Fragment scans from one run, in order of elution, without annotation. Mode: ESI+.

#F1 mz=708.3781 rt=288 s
88.077 11
509.183 2
565.251 1
621.308 16
706.082 1
706.167 1
708.378 100

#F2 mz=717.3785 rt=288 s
97.076 100
97.096 2
184.070 89
537.506 16
621.325 28
717.389 59

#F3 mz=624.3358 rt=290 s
223.053 11
224.056 15
225.060 9
272.211 11
273.215 8
279.115 7
280.115 12
281.122 12
335.186 5
336.181 15
337.187 16
338.186 11
379.107 5
399.062 10
400.066 5
435.160 9
453.134 6
454.129 10
455.129 22
456.127 20
456.151 5
510.185 14
511.196 73
512.197 100
566.248 4
567.254 28
568.255 77
622.323 8

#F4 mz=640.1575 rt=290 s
223.052 4
224.056 3
271.205 2
272.210 3
279.115 3
280.119 3
335.178 3
336.181 4
337.185 3
453.121 2
454.128 6
455.129 7
509.186 4
510.191 18
511.193 27
566.253 9
567.255 26
622.314 18
623.316 100

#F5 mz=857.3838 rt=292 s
116.968 2
195.036 24
237.084 100
672.508 2
857.382 50

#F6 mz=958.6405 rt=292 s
335.181 2
338.342 20
509.186 8
565.249 9
621.310 100
958.647 49

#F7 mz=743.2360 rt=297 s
59.062 13
123.091 3
184.075 2
681.095 2
683.212 3
683.471 3
740.850 3
743.236 100

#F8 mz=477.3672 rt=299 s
59.062 60
195.037 2
223.051 2
239.138 2
279.115 2
335.179 6
361.099 3
417.045 1
417.157 12
417.338 4
477.371 100

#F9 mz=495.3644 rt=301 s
125.060 11
139.078 3
153.053 26
373.351 3
413.288 2
419.349 100
460.341 2
495.370 56

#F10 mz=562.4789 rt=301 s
83.082 3
100.112 100
196.046 9
384.103 8
458.307 4
527.416 9

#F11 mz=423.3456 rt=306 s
59.063 47
119.084 21
149.058 29
172.949 52
177.089 66
179.110 51
195.035 65
195.049 33
214.988 47
214.996 39
217.924 21
233.003 36
233.011 22
256.995 69
257.181 31
258.981 100
261.190 31
275.013 24
300.983 25
302.956 33
335.253 26
363.061 27
373.302 18
391.333 38
405.230 39
405.339 64
405.412 19
406.325 96

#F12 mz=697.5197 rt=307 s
146.982 1
514.459 21
638.447 35
697.525 100

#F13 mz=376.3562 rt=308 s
57.072 3
71.100 3
85.108 4
95.084 3
97.062 3
111.122 6
182.124 8
249.257 7
256.964 47
267.263 29
267.280 15
277.071 3
314.985 13
315.997 24
341.304 100
359.316 79

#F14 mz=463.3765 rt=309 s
57.072 8
59.064 2
125.064 7
137.069 21
139.073 11
149.130 5
177.091 37
195.031 32
203.104 6
271.253 3
281.072 3
321.013 4
342.007 11
342.027 7
399.368 8
403.367 36
427.355 51
445.356 16
445.373 17
445.395 13
446.110 4
446.122 13
463.372 100

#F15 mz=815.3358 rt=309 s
116.969 10
195.036 84
219.169 5
426.993 2
427.011 5
564.372 5
603.013 9
603.040 7
603.078 3
605.088 2
621.033 11
621.063 7
697.522 5
698.522 3
755.224 3
755.480 3
797.027 10
797.077 5
797.526 6
815.332 100

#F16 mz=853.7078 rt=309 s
59.060 5
117.091 5
175.131 8
184.074 23
233.178 16
247.161 5
514.453 16
541.361 21
541.400 100
576.510 55
617.173 17
697.515 30
835.635 18
836.665 26
836.695 24
853.712 100

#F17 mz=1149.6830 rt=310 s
125.060 20
139.078 5
183.102 48
185.104 8
229.133 13
229.145 27
247.155 24
355.165 11
465.271 26
637.397 8
675.554 27
697.498 8
697.509 23
697.523 12
697.540 34
698.536 59
699.533 8
1149.671 100

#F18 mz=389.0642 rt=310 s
116.968 30
134.978 4
195.037 100
371.056 21
389.068 6

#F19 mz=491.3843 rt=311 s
57.074 2
59.063 78
123.113 3
195.029 4
195.039 2
379.165 4
491.384 100

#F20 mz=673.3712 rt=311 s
59.064 7
184.078 100
195.037 66
358.242 4
359.253 35
430.389 10
513.415 82
531.431 43
560.105 11
615.179 63
632.204 6

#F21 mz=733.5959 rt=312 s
184.073 34
675.543 100
733.593 12

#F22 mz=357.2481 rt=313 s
57.073 1
118.922 10
162.948 38
194.923 4
222.030 4
236.237 1
236.251 4
237.009 4
296.996 2
340.337 11
340.358 16
340.371 3
348.246 41
357.253 100

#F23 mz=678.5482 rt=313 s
125.001 1
184.073 31
185.075 12
186.077 8
187.086 2
617.164 1
618.174 2
618.200 4
660.536 1
676.387 1
678.549 100

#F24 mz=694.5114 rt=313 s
448.793 6
474.478 4
492.475 11
579.533 100
654.421 4
654.443 3
664.985 4
677.511 2
694.513 76

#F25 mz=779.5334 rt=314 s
184.074 12
185.077 3
195.040 2
217.015 1
389.069 3
514.459 11
617.180 13
638.463 19
681.533 4
697.522 64
697.577 3
717.465 2
719.261 6
719.289 10
719.309 2
748.474 4
779.536 100

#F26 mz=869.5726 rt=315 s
184.073 20
617.176 4
675.545 100
697.520 3
811.209 5
869.573 16

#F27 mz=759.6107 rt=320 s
184.074 33
701.560 100
759.609 14

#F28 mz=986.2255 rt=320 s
598.164 14
598.197 2
616.191 3
723.529 6
792.198 100
792.258 4
986.233 17

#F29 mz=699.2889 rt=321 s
59.061 4
184.064 3
184.077 17
195.043 8
522.143 27
551.185 10
595.159 21
595.173 28
639.165 100
639.196 7
640.443 18
640.475 11
657.191 31
675.519 13
678.530 4

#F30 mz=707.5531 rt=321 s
184.071 4
494.501 5
500.493 4
524.500 59
648.495 100
649.408 2
677.994 2
690.499 2
705.289 6

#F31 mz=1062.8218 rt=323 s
184.072 12
540.471 8
540.492 2
664.472 15
665.457 2
701.559 92
702.547 2
723.542 100
724.546 17
884.662 2
1000.518 3
1062.818 38

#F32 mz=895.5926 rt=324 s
184.073 19
701.560 100
895.586 17

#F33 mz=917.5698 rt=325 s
540.465 3
540.490 2
664.467 11
723.542 100
917.576 17

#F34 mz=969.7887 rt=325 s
117.093 3
175.134 7
233.175 6
291.222 5
349.253 2
407.301 4
465.345 3
657.479 100
723.549 8
779.533 3
865.532 2
907.483 4
952.733 6
952.764 20
952.818 4
969.797 84

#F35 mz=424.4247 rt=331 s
59.063 82
149.023 4
162.944 13
184.072 6
222.019 5
239.149 8
240.018 5
250.238 2
250.262 3
279.162 3
355.251 30
364.258 100
364.765 14
365.252 8
365.763 3
373.257 3
407.315 3
407.334 3
418.191 4
418.212 3
424.419 31

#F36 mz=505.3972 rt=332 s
59.062 55
69.073 1
167.078 3
205.131 2
209.079 7
311.141 2
445.365 9
503.815 9
505.402 100

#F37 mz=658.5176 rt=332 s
133.087 7
185.085 3
211.027 2
237.090 6
270.320 7
436.488 9
459.257 5
459.286 7
598.329 3
641.439 3
641.465 12
658.518 100

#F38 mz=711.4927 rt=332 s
506.491 2
528.475 69
652.467 100

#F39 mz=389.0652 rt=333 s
116.968 31
134.979 4
152.988 2
195.036 100
371.056 20
389.065 7

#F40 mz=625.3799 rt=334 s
116.968 8
195.036 100
237.084 17
341.301 2
431.102 6
431.352 3
431.376 4
625.378 83

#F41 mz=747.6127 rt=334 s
184.073 39
689.557 100

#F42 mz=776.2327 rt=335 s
73.048 1
184.073 12
185.077 2
207.031 3
221.086 2
223.063 8
267.001 7
281.052 18
297.083 7
299.061 1
341.019 16
355.069 45
359.018 1
371.102 42
389.116 2
415.038 3
429.089 19
445.118 22
503.109 16
519.119 2
519.148 2
593.458 11
616.204 1
717.444 12
725.152 3
741.190 15
774.066 1
776.228 100

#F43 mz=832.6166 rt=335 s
184.072 21
550.341 2
638.167 3
675.474 4
687.478 7
712.541 4
728.525 2
750.565 2
772.541 3
774.563 100
815.480 6

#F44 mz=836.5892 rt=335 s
184.074 14
195.035 4
371.060 3
389.061 2
526.345 3
651.526 16
776.511 2
776.538 3
778.539 100

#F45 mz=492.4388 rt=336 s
59.071 6
87.064 4
100.108 11
123.078 10
165.098 19
195.035 8
251.044 28
307.112 43
363.167 100
419.234 91
429.355 25
429.378 80
475.294 96
492.432 96

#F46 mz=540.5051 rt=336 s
59.063 40
89.063 29
133.084 31
195.036 58
327.181 42
327.201 100
346.338 39
363.308 7
419.076 16
523.406 18
523.432 9
523.448 18
540.506 89

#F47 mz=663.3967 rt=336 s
217.017 100
411.345 2
469.304 3
469.318 3
469.365 50
495.268 5
495.296 4
495.925 4
522.459 5
551.324 8
607.380 7
607.411 3
663.390 45

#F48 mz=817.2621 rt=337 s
59.062 9
179.113 1
184.071 2
219.183 1
220.181 1
233.187 1
429.373 1
730.498 1
730.525 2
730.550 5
730.586 3
744.449 1
758.553 2
758.584 3
759.573 5
782.497 1
799.038 1
800.461 1
800.514 3
817.257 100

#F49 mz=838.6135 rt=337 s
184.073 11
753.527 5
780.549 100
838.602 22

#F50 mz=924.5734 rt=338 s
184.073 12
730.537 100
924.568 29

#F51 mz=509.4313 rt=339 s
59.062 50
71.087 1
151.075 3
155.083 2
165.089 6
177.090 5
179.114 1
181.088 2
191.105 4
195.033 3
219.134 2
233.162 2
251.164 2
265.187 4
307.232 3
315.271 2
321.251 2
371.283 1
379.162 2
390.977 4
391.309 3
391.321 3
409.340 11
448.988 5
451.375 36
492.274 6
492.299 2
509.428 100

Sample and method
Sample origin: Homo sapiens
Method: QTOF positive mode
Clinical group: treatment-resistant depression
Treatment: electroconvulsive therapy
Material: blood plasma
Time: about 3 weeks, before tenth ECT
Project: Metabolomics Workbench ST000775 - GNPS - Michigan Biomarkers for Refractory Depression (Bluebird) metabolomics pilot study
